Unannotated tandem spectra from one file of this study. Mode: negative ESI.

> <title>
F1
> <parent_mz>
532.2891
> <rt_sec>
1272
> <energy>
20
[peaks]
  532.2876  89
  487.2857  4
  486.2831  21
  465.3044  23
  464.3012  100
END

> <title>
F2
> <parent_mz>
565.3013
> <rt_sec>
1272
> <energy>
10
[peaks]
  565.3006  100
END

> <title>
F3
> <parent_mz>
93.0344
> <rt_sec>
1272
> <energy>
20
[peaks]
  93.0343  100
  65.0394  1
END

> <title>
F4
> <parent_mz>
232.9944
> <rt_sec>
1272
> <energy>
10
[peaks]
  232.9943  100
  153.0376  2
END

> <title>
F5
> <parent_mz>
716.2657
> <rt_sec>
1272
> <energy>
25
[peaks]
  716.2649  100
  573.7343  8
  427.0863  91
  418.0810  10
  405.0636  50
  396.0583  11
  284.0544  40
  140.0122  27
  122.0016  11
  78.9596  78
END

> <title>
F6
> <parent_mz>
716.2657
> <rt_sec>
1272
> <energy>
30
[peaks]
  716.2650  11
  427.0863  41
  405.0636  46
  396.0583  17
  365.0805  13
  356.0753  9
  284.0544  27
  140.0122  35
  122.0017  14
  78.9596  100
END

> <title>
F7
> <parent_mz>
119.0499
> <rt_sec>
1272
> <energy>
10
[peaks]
  119.0498  100
  118.0297  1
  117.9284  1
END

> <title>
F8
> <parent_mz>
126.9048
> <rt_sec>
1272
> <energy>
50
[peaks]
  126.9047  100
END

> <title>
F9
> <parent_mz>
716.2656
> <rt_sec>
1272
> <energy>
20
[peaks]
  716.2647  100
  647.3236  1
  573.7342  1
  569.1148  1
  427.0860  17
  418.0807  1
  405.0635  4
  284.0542  7
  140.0117  1
  78.9592  5
END

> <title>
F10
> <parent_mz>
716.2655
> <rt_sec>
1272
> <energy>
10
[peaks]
  716.2643  100
END

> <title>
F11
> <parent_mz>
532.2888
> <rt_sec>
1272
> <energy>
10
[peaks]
  532.2879  100
  486.2836  1
  465.1373  1
  464.3008  4
END

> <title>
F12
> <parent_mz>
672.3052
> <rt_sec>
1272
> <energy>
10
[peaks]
  672.3042  100
END

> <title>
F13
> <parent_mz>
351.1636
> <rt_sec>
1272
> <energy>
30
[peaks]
  351.1633  100
  96.9601  3
END

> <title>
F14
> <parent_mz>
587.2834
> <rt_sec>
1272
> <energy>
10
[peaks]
  587.2825  100
  528.3082  2
END

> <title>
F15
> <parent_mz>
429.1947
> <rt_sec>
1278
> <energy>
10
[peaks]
  429.1939  100
  224.0610  1
  175.0239  1
END

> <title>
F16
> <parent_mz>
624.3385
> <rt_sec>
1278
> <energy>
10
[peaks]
  624.3376  100
END

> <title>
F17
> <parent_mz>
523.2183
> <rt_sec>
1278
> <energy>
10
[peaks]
  523.2175  100
  477.1797  1
  347.1860  3
END

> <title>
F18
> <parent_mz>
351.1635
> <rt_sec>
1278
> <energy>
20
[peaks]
  351.2154  1
  351.1633  100
END

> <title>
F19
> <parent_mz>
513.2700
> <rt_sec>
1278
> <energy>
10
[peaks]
  513.3038  3
  513.2692  100
  512.2948  3
END

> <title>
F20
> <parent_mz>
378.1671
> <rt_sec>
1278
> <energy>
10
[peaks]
  378.1667  100
  292.1554  2
  242.9433  1
END

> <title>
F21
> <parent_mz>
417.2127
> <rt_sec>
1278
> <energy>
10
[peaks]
  417.2123  100
END

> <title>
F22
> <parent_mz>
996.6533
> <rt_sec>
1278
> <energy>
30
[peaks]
  240.0959  11
  239.0923  85
  196.1059  12
  195.1025  100
  151.1127  13
END

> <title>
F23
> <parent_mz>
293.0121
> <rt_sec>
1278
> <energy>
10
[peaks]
  293.0119  100
  214.0582  1
  213.0552  16
END

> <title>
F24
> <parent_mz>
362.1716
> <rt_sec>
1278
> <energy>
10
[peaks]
  362.1714  100
  344.8642  1
  221.1560  1
END

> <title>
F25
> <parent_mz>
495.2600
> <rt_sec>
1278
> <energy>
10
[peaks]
  495.2592  100
  271.2275  2
END

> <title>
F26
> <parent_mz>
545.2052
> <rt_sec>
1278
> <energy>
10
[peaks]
  545.2043  100
  96.9593  1
END

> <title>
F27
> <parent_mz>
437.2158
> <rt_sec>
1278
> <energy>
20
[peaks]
  437.2151  20
  391.2102  6
  373.1998  4
  370.2310  16
  369.2278  100
  262.0819  4
  167.0322  5
  152.9955  23
  145.0503  13
  115.0397  6
END

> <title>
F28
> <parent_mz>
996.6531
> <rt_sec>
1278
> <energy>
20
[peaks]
  240.0958  6
  239.0922  100
  195.1024  14
END

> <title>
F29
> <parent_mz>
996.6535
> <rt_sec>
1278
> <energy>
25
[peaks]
  240.0960  6
  239.0924  100
  195.1025  48
  151.1124  4
END

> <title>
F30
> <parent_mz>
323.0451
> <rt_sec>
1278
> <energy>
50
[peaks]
  279.0549  7
  251.0600  49
  250.0477  8
  249.0444  100
  247.0288  20
  225.0444  72
  207.0337  9
  206.9973  7
  197.0494  39
  179.0389  7
END

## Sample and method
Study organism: Homo sapiens
Project: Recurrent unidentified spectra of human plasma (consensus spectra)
